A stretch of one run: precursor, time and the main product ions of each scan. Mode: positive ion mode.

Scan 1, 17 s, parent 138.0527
138.051: 74
134.996: 5
130.086: 5
121.039: 100
112.085: 5
112.064: 4
107.064: 19
98.975: 23
95.061: 11
93.046: 5
84.081: 5

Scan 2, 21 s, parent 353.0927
353.093: 100
344.086: 8
279.035: 3
273.068: 3
272.069: 9
264.064: 3
263.061: 19
237.027: 3
231.025: 4
221.024: 2
219.018: 8
201.007: 7
200.045: 5
191.039: 13
182.998: 4
177.007: 5
170.999: 3
170.034: 5
158.995: 3
153.033: 3
147.030: 3
127.041: 3

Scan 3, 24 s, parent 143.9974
143.995: 21
141.028: 11
134.999: 9
133.020: 7
127.043: 9
126.053: 6
125.987: 14
120.984: 9
117.979: 5
98.969: 21
98.066: 8
97.028: 13
96.985: 3
87.049: 14
85.036: 6
84.958: 100

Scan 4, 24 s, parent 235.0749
235.073: 100
222.061: 11
220.043: 7
218.050: 8
199.070: 6
191.085: 47
174.059: 52
165.083: 8
164.976: 6
163.097: 6
160.048: 20
142.076: 10
141.030: 6
128.053: 58
118.088: 5
114.038: 11
106.062: 6
100.039: 8
98.974: 6
96.082: 7
88.040: 8
83.048: 5

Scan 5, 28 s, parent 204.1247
204.124: 100
195.017: 8
189.005: 7
185.184: 11
178.969: 10
159.117: 14
158.011: 7
152.062: 14
147.062: 8
145.047: 8
144.084: 7
141.020: 11
140.071: 7
139.076: 8
126.091: 9
114.047: 6
112.889: 7
112.066: 9
110.978: 7
102.056: 8
85.031: 8
84.046: 9

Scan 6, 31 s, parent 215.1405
215.141: 100
209.988: 11
207.079: 9
199.092: 12
198.076: 12
197.139: 7
197.094: 8
195.963: 9
192.028: 11
183.088: 7
183.023: 9
172.938: 8
169.946: 8
169.000: 8
153.018: 7
152.049: 9
150.965: 11
144.030: 9
132.098: 6
98.056: 8
85.027: 9
84.957: 10

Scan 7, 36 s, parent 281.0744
264.055: 46
263.241: 44
263.076: 39
262.077: 48
247.031: 36
221.237: 43
213.191: 36
210.045: 44
192.069: 37
174.056: 38
162.138: 55
161.129: 100
160.047: 49
150.136: 37
149.128: 35
147.028: 38
136.007: 33
121.100: 80
120.082: 33
116.070: 60
101.061: 39
97.105: 37

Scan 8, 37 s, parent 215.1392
215.141: 100
213.133: 8
196.151: 5
192.049: 9
191.993: 10
183.022: 6
173.984: 5
173.005: 11
164.031: 9
159.028: 9
155.980: 5
155.070: 7
150.971: 5
132.959: 6
132.101: 13
128.043: 6
125.076: 12
122.063: 3
116.070: 13
86.098: 7
85.025: 6
84.079: 3

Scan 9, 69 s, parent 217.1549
217.157: 100
211.028: 7
206.095: 6
200.144: 6
199.061: 8
191.977: 5
178.031: 8
176.028: 6
173.134: 13
172.149: 8
172.062: 9
171.016: 7
166.004: 6
155.115: 6
155.045: 5
136.075: 5
132.991: 8
132.099: 8
130.048: 10
100.075: 9
86.097: 12
85.026: 14

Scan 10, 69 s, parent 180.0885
180.088: 100
172.954: 15
167.005: 12
162.977: 10
157.969: 18
140.005: 17
139.960: 8
130.087: 12
116.057: 11
101.110: 11
91.056: 6

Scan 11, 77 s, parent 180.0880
180.089: 100
165.066: 4
161.102: 5
157.972: 7
152.029: 7
147.111: 4
145.929: 4
144.977: 5
139.965: 8
138.912: 6
135.071: 6
121.097: 5
118.942: 6
111.964: 5

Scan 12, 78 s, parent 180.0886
180.089: 100
177.046: 9
170.938: 7
159.964: 4
158.029: 12
157.971: 8
152.993: 5
137.085: 7
137.045: 7
136.959: 8
134.983: 6
133.948: 6
130.091: 8
98.975: 10
95.972: 13

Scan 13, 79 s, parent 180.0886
180.087: 100
164.845: 8
162.994: 6
157.976: 13
157.950: 6
154.967: 5
139.961: 5
123.078: 4
120.023: 6
110.036: 4
102.970: 4
98.973: 5
84.080: 14

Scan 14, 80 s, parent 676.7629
657.218: 14
511.742: 20
495.184: 22
405.200: 17
405.142: 17
402.047: 16
354.028: 15
311.077: 19
294.104: 22
292.103: 84
275.089: 20
274.091: 100
261.021: 16
217.140: 16
217.122: 16
215.040: 15
204.091: 17
172.061: 34
167.035: 21
163.101: 14
158.059: 14
121.065: 14

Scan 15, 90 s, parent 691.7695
690.216: 15
689.218: 19
658.882: 11
657.230: 16
638.296: 32
465.179: 14
435.212: 28
435.073: 16
301.135: 13
292.104: 84
274.090: 100
257.087: 12
219.138: 24
204.088: 31
197.069: 12
197.045: 21
186.078: 34
168.063: 11
167.037: 14
146.054: 12
126.056: 14
122.035: 13

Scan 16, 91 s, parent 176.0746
176.074: 100
174.081: 4
160.077: 6
157.098: 3
143.985: 3
139.112: 5
119.067: 2
115.020: 9
114.094: 6
102.061: 5
90.056: 5

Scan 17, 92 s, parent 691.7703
639.272: 7
638.290: 8
495.184: 9
435.205: 13
293.113: 8
292.100: 43
275.093: 17
274.092: 100
219.130: 13
204.086: 18
199.070: 9
197.044: 12
196.064: 7
189.086: 9
186.074: 10
179.032: 13
178.048: 8
168.071: 10
167.035: 14
155.116: 7
126.054: 13
121.025: 12

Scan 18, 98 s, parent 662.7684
580.281: 10
495.177: 4
436.703: 4
377.203: 11
366.138: 4
293.105: 5
292.102: 36
275.097: 10
274.092: 100
270.151: 4
256.082: 7
232.078: 6
204.088: 15
197.042: 6
189.125: 5
186.078: 14
179.036: 4
171.075: 4
167.036: 13
144.066: 4
126.053: 12
121.030: 10

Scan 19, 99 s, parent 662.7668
657.238: 8
580.283: 11
377.201: 17
293.105: 14
292.102: 63
275.095: 14
274.093: 100
270.142: 10
232.082: 6
215.056: 14
205.091: 10
204.088: 33
197.044: 15
196.062: 9
189.121: 6
186.080: 14
179.037: 8
172.062: 6
151.039: 10
150.053: 9
138.055: 12
121.029: 12

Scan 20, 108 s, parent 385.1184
385.116: 24
383.228: 11
383.194: 9
382.163: 6
367.102: 23
366.186: 6
349.094: 6
323.105: 16
256.065: 7
252.074: 6
241.085: 5
236.141: 6
191.064: 9
190.062: 100
187.106: 6
173.094: 8
147.056: 25
122.025: 5
120.045: 7
116.072: 6
113.051: 5
112.051: 52

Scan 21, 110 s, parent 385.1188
385.120: 25
383.227: 16
383.188: 31
370.216: 11
367.110: 40
340.196: 16
323.105: 44
267.124: 11
256.124: 12
229.159: 18
191.083: 17
191.063: 19
190.059: 100
174.066: 13
160.045: 34
155.084: 11
147.075: 12
123.060: 17
116.073: 16
114.056: 13
112.051: 69
109.988: 11

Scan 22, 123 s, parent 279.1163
279.118: 100
261.109: 11
255.796: 13
179.088: 11
175.121: 11
174.061: 36
169.139: 10
161.044: 20
160.044: 18
158.065: 18
145.083: 10
136.076: 14
131.070: 12
129.061: 11
128.052: 14
115.089: 10
114.057: 11
106.064: 47
105.072: 11
86.094: 12
85.049: 11
82.067: 12

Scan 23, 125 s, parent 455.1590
455.165: 26
453.241: 7
436.214: 6
333.091: 22
324.131: 5
297.126: 5
296.125: 100
279.100: 7
278.113: 11
261.088: 16
259.077: 7
251.104: 13
233.092: 6
205.101: 5
201.064: 8
191.080: 18
185.067: 5
174.058: 11
173.072: 7
160.044: 21
114.037: 7
106.064: 27

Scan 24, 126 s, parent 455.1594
455.157: 49
453.242: 11
334.098: 15
333.093: 43
324.135: 16
297.130: 13
296.123: 100
278.114: 21
261.092: 14
259.071: 25
233.094: 15
213.068: 13
201.067: 25
192.084: 12
191.083: 38
175.084: 11
174.060: 16
173.072: 17
160.041: 24
118.066: 16
116.068: 19
106.066: 36

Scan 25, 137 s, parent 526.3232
526.323: 87
524.292: 6
393.158: 10
369.153: 4
333.089: 6
324.139: 6
315.172: 12
314.171: 100
310.216: 3
301.111: 4
300.111: 5
274.091: 3
217.118: 33
215.135: 5
213.161: 4
213.125: 40
197.131: 4
195.151: 9
167.155: 3
129.103: 3
116.072: 4
106.064: 3

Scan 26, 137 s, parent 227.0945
227.095: 100
210.100: 32
204.091: 43
193.114: 22
192.114: 40
183.093: 32
176.090: 22
175.090: 39
165.094: 12
161.082: 40
160.040: 16
147.093: 18
132.079: 28
130.051: 19
118.068: 13
116.072: 23
115.022: 71
110.072: 18
106.066: 40
89.041: 15
87.024: 46
84.045: 16

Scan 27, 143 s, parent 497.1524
497.153: 100
476.234: 6
457.188: 18
363.201: 11
351.125: 5
350.117: 17
349.104: 8
348.166: 7
348.100: 36
314.175: 14
277.037: 6
274.085: 23
242.083: 6
218.094: 24
213.124: 6
197.084: 19
174.064: 6
173.072: 6
160.044: 17
148.043: 6
116.071: 6
106.998: 22

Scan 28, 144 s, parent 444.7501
444.749: 100
442.267: 6
361.159: 5
350.172: 5
336.698: 6
335.177: 6
334.191: 5
314.171: 16
306.193: 5
266.125: 7
249.102: 5
237.135: 6
219.125: 12
217.119: 23
215.142: 8
213.127: 5
213.104: 5
205.106: 5
181.098: 5
130.051: 6
116.072: 15
110.072: 7

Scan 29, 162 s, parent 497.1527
497.152: 100
495.261: 6
495.233: 7
494.259: 9
450.168: 9
380.071: 9
379.192: 12
363.197: 8
351.201: 9
350.116: 21
348.101: 33
335.122: 13
274.083: 19
218.092: 18
201.060: 6
191.083: 6
183.151: 8
180.015: 11
173.072: 7
160.043: 15
116.069: 8
106.998: 14

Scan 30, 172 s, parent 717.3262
571.125: 1
372.101: 4
370.221: 4
369.221: 14
368.218: 100
365.182: 1
352.121: 2
351.121: 6
350.117: 36
254.158: 8
253.155: 63
226.162: 5
225.160: 32
191.082: 5
162.038: 2
161.045: 4
160.043: 43
141.075: 5
140.071: 52
116.071: 14
114.036: 3
112.076: 2

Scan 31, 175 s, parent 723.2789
514.289: 3
390.191: 4
377.184: 3
376.188: 7
375.168: 14
374.170: 65
372.100: 8
369.220: 3
352.110: 5
351.121: 14
350.117: 91
324.136: 3
253.154: 4
231.113: 11
213.128: 3
191.084: 10
162.040: 7
161.043: 8
160.043: 100
140.069: 3
116.071: 19
114.039: 3

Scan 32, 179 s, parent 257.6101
251.117: 30
249.098: 100
235.097: 50
235.035: 22
233.061: 34
226.095: 36
224.056: 18
218.099: 18
191.081: 70
183.079: 18
174.060: 24
172.131: 22
163.090: 17
157.074: 39
156.083: 22
146.062: 20
134.063: 17
133.032: 26
132.083: 17
115.017: 35
106.066: 54
87.024: 21

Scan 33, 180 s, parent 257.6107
251.112: 18
249.097: 100
242.183: 14
241.153: 15
235.101: 31
224.057: 26
223.145: 18
212.091: 14
191.082: 34
191.026: 15
183.090: 14
174.058: 29
146.063: 19
139.085: 13
134.064: 13
133.034: 28
132.082: 20
128.048: 14
118.068: 29
106.067: 23
87.026: 29
85.027: 18

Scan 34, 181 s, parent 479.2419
479.242: 100
477.271: 7
477.246: 7
433.169: 5
374.709: 12
374.208: 13
354.226: 12
344.682: 6
307.141: 5
305.141: 5
297.111: 8
251.152: 6
226.125: 5
215.139: 13
204.083: 5
193.119: 7
187.145: 22
175.111: 6
160.045: 9
137.060: 18
126.022: 11
86.095: 4

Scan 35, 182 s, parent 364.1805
362.207: 75
362.140: 29
346.165: 44
332.181: 25
265.140: 22
263.139: 30
245.110: 23
239.163: 21
239.103: 20
235.110: 24
234.174: 19
234.145: 44
233.168: 19
221.156: 38
193.161: 36
193.122: 25
160.041: 100
123.080: 24
120.082: 58
116.069: 31
110.070: 28
86.095: 46

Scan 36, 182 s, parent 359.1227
339.283: 11
333.093: 20
325.140: 20
324.135: 18
283.257: 11
200.141: 21
189.074: 11
185.063: 10
174.054: 20
173.061: 11
160.043: 100
156.091: 10
150.065: 14
145.100: 12
136.075: 11
129.102: 12
120.082: 21
116.070: 25
115.021: 13
114.037: 31
106.066: 35
86.095: 24

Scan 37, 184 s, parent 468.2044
466.229: 12
465.725: 34
465.223: 24
451.195: 15
450.190: 66
312.168: 26
311.164: 100
284.168: 13
283.166: 29
266.166: 19
265.159: 56
262.121: 17
237.166: 14
223.148: 15
213.123: 25
209.095: 24
169.098: 14
145.066: 38
125.097: 13
122.029: 27
120.081: 51
116.069: 13

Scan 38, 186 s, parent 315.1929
315.196: 96
297.185: 28
277.143: 13
252.184: 13
223.152: 12
217.118: 24
217.085: 13
201.122: 13
201.066: 12
197.138: 18
196.136: 100
191.089: 16
183.149: 12
177.105: 11
168.138: 56
146.106: 13
145.103: 33
132.101: 13
120.083: 19
116.072: 48
99.083: 19
86.098: 14

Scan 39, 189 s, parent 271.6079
270.082: 2
254.141: 3
251.116: 4
250.094: 2
247.147: 2
218.026: 2
194.098: 6
193.096: 26
191.081: 6
176.069: 5
174.058: 2
162.039: 4
161.046: 9
160.043: 100
148.077: 9
147.067: 2
146.063: 4
136.077: 2
118.067: 3
114.036: 10
106.065: 30
91.054: 2

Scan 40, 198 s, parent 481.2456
481.251: 50
463.274: 6
462.262: 26
460.251: 8
356.243: 10
355.265: 8
306.214: 16
305.211: 100
288.206: 6
287.201: 22
272.160: 11
215.138: 20
213.112: 6
197.130: 7
160.041: 6
155.081: 10
141.021: 10
131.089: 7
127.086: 7
126.024: 16
123.082: 7
97.065: 8

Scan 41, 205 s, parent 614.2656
596.255: 11
538.283: 18
536.236: 42
520.270: 44
518.226: 11
502.259: 20
500.215: 21
499.286: 8
498.289: 47
484.250: 13
481.246: 9
480.273: 20
464.266: 10
463.268: 25
462.267: 100
338.257: 9
337.252: 37
319.241: 12
227.145: 14
199.151: 9
148.003: 24
126.022: 9

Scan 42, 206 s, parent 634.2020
555.245: 8
554.250: 10
539.240: 3
538.237: 7
537.236: 26
536.234: 100
536.178: 3
519.223: 3
518.225: 9
502.213: 2
501.206: 3
500.215: 12
498.289: 2
480.269: 3
463.270: 2
462.268: 11
337.252: 5
319.242: 3
217.134: 2
208.065: 3
126.052: 2
126.023: 2

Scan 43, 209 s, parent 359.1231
337.130: 7
333.092: 32
329.118: 6
325.140: 8
324.138: 24
307.107: 8
279.114: 8
259.072: 10
230.092: 6
201.065: 14
191.085: 13
189.069: 11
175.085: 7
174.059: 14
162.037: 9
161.048: 9
160.043: 100
157.077: 6
115.021: 11
114.037: 27
106.065: 40
87.025: 9

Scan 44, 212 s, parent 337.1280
337.128: 13
333.089: 13
325.140: 9
324.137: 36
308.113: 5
307.112: 6
306.113: 5
259.074: 6
201.067: 12
191.085: 10
175.087: 10
174.058: 16
173.072: 7
162.039: 11
161.046: 7
160.043: 100
128.053: 11
118.064: 5
115.020: 9
114.037: 21
106.065: 27
87.025: 6

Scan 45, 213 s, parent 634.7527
554.241: 10
538.234: 8
537.237: 32
536.236: 100
518.223: 9
514.206: 14
500.211: 12
499.289: 7
498.287: 36
481.278: 13
480.276: 43
463.268: 23
462.267: 77
338.255: 7
337.254: 18
334.122: 7
324.138: 15
307.110: 9
227.144: 7
201.066: 9
174.058: 8
126.022: 10

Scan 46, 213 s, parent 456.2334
454.269: 3
436.212: 3
345.185: 6
342.173: 8
341.171: 42
317.178: 4
313.179: 6
243.096: 4
225.168: 5
214.102: 7
213.162: 3
213.126: 4
200.182: 3
199.177: 5
196.096: 9
183.120: 4
182.120: 4
160.041: 5
154.121: 4
149.092: 4
117.072: 5
116.070: 100

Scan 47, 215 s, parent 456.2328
456.232: 7
434.698: 3
342.173: 7
341.169: 39
313.171: 5
301.153: 3
261.128: 3
229.154: 5
214.106: 10
196.099: 16
181.114: 3
169.136: 6
168.107: 3
160.043: 4
154.115: 3
141.069: 3
133.105: 3
120.082: 4
117.072: 5
116.070: 100
115.026: 3
86.099: 4

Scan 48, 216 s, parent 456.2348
456.231: 11
437.259: 3
345.181: 2
342.171: 3
342.130: 3
341.170: 54
324.140: 2
322.038: 2
313.173: 4
263.140: 4
219.147: 3
216.143: 3
215.142: 6
214.109: 10
182.118: 4
180.101: 5
160.042: 6
128.039: 3
119.084: 3
117.072: 6
116.071: 100
115.847: 2

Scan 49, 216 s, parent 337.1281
337.127: 19
334.094: 5
333.091: 19
329.116: 5
325.140: 6
324.137: 30
307.112: 6
279.117: 4
201.067: 6
191.085: 5
175.087: 7
174.059: 10
162.039: 4
161.044: 7
160.043: 100
133.032: 4
128.053: 4
116.071: 4
115.021: 10
114.038: 11
106.065: 28
87.026: 8

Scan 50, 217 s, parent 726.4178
726.420: 100
627.352: 8
611.344: 9
512.290: 6
498.289: 7
481.284: 11
480.281: 47
463.274: 7
462.274: 15
366.222: 10
365.218: 30
338.227: 9
337.223: 35
333.092: 6
252.138: 15
247.144: 8
240.169: 10
229.134: 8
211.143: 11
183.150: 24
155.082: 34
120.080: 8

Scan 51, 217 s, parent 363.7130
344.153: 7
336.200: 9
324.144: 10
292.214: 8
280.135: 7
276.172: 8
230.118: 14
223.153: 10
201.131: 8
183.078: 7
169.087: 12
163.151: 7
163.083: 7
160.041: 20
155.084: 25
147.040: 11
130.035: 7
117.078: 10
116.072: 100
114.038: 7
95.087: 8
86.098: 15

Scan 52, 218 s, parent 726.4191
726.420: 100
724.390: 5
628.359: 5
627.349: 7
611.366: 7
481.282: 13
480.277: 31
462.271: 9
383.229: 5
366.228: 6
365.218: 39
337.224: 24
333.090: 5
268.167: 9
252.136: 10
229.134: 6
217.135: 6
211.145: 5
184.154: 8
183.152: 10
155.084: 16
127.087: 5

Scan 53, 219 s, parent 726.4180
726.416: 100
724.407: 6
723.389: 5
627.346: 7
498.288: 6
481.283: 15
480.279: 27
462.263: 8
366.222: 10
365.217: 22
338.238: 6
337.269: 8
337.223: 25
268.167: 6
252.135: 11
247.143: 12
240.169: 7
229.136: 9
211.139: 9
201.071: 8
183.150: 17
155.084: 19

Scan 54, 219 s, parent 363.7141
344.153: 14
337.227: 16
336.193: 28
324.138: 18
313.092: 15
311.200: 27
303.159: 14
283.174: 12
281.142: 14
268.175: 20
243.129: 22
215.117: 15
211.147: 13
183.152: 22
174.056: 13
163.088: 18
160.043: 47
147.042: 28
130.055: 12
119.087: 12
116.069: 100
86.094: 19

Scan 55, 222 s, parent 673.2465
673.248: 100
555.250: 18
554.244: 35
537.232: 24
536.235: 33
515.211: 11
514.212: 29
500.219: 11
480.289: 18
463.280: 16
462.270: 17
381.159: 11
334.122: 18
334.083: 12
333.101: 29
324.138: 63
307.106: 15
201.067: 18
160.041: 12
159.119: 12
145.049: 10
106.064: 10

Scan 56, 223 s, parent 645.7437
643.243: 27
552.213: 38
538.264: 24
536.234: 29
534.195: 33
521.273: 23
520.265: 100
516.188: 42
515.211: 37
514.215: 25
481.280: 22
480.282: 22
462.262: 48
333.094: 28
324.142: 42
259.073: 26
203.088: 23
191.084: 42
175.087: 28
167.072: 33
160.042: 30
126.023: 30

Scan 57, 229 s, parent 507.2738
507.273: 100
505.246: 3
476.250: 2
383.259: 4
382.258: 20
333.239: 2
323.190: 2
295.203: 2
285.187: 2
222.155: 3
221.152: 9
185.134: 2
184.104: 2
177.131: 3
175.148: 3
144.103: 3
141.051: 2
137.096: 2
136.074: 3
126.023: 8
123.080: 3
119.084: 3

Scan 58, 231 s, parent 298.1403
296.138: 100
290.745: 15
287.133: 41
286.276: 14
285.115: 17
281.885: 19
279.226: 17
279.159: 17
278.165: 14
278.116: 26
266.101: 16
261.131: 13
239.136: 13
218.001: 30
201.993: 16
200.111: 15
199.989: 94
181.981: 67
175.149: 14
163.968: 53
133.065: 13
109.105: 18

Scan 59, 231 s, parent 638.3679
638.366: 100
636.314: 12
588.378: 17
537.219: 14
480.270: 21
462.265: 11
445.291: 9
425.310: 24
344.177: 11
337.255: 17
326.244: 31
256.151: 10
238.119: 10
235.153: 9
227.175: 81
213.127: 9
199.182: 62
199.139: 13
175.118: 13
167.075: 23
136.077: 17
86.096: 16

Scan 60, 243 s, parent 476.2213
474.344: 9
474.300: 4
474.242: 6
462.269: 3
455.230: 4
337.254: 5
253.143: 3
229.159: 3
214.127: 14
213.124: 100
213.092: 4
196.136: 5
187.147: 3
168.139: 3
159.117: 4
157.104: 3
147.118: 3
130.050: 4
126.023: 8
117.038: 6
116.070: 14
85.027: 4

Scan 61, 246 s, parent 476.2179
476.214: 4
474.342: 5
451.164: 3
313.182: 5
296.175: 2
295.166: 4
268.177: 3
267.175: 24
250.172: 2
249.164: 10
223.152: 2
214.128: 7
213.124: 100
193.103: 7
165.065: 3
164.038: 22
162.021: 3
146.030: 2
126.023: 3
122.028: 9
117.037: 6
116.070: 5

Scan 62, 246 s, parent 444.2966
444.297: 100
442.267: 4
442.149: 6
427.256: 7
391.215: 4
307.113: 5
298.270: 4
297.146: 5
279.176: 4
274.143: 4
233.105: 5
223.163: 8
217.159: 5
215.138: 7
213.128: 7
205.133: 5
160.044: 20
155.106: 9
145.098: 4
130.062: 7
122.030: 6
114.051: 6

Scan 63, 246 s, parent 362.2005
362.201: 100
347.186: 6
343.226: 8
343.192: 8
336.153: 6
325.228: 9
318.174: 6
316.193: 17
301.180: 6
269.200: 7
268.193: 27
240.162: 13
229.107: 7
223.139: 7
222.147: 26
221.113: 7
196.121: 6
182.096: 6
153.098: 8
128.053: 10
122.024: 7
100.081: 7

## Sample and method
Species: Mus musculus
Instrument: maXis
Preparation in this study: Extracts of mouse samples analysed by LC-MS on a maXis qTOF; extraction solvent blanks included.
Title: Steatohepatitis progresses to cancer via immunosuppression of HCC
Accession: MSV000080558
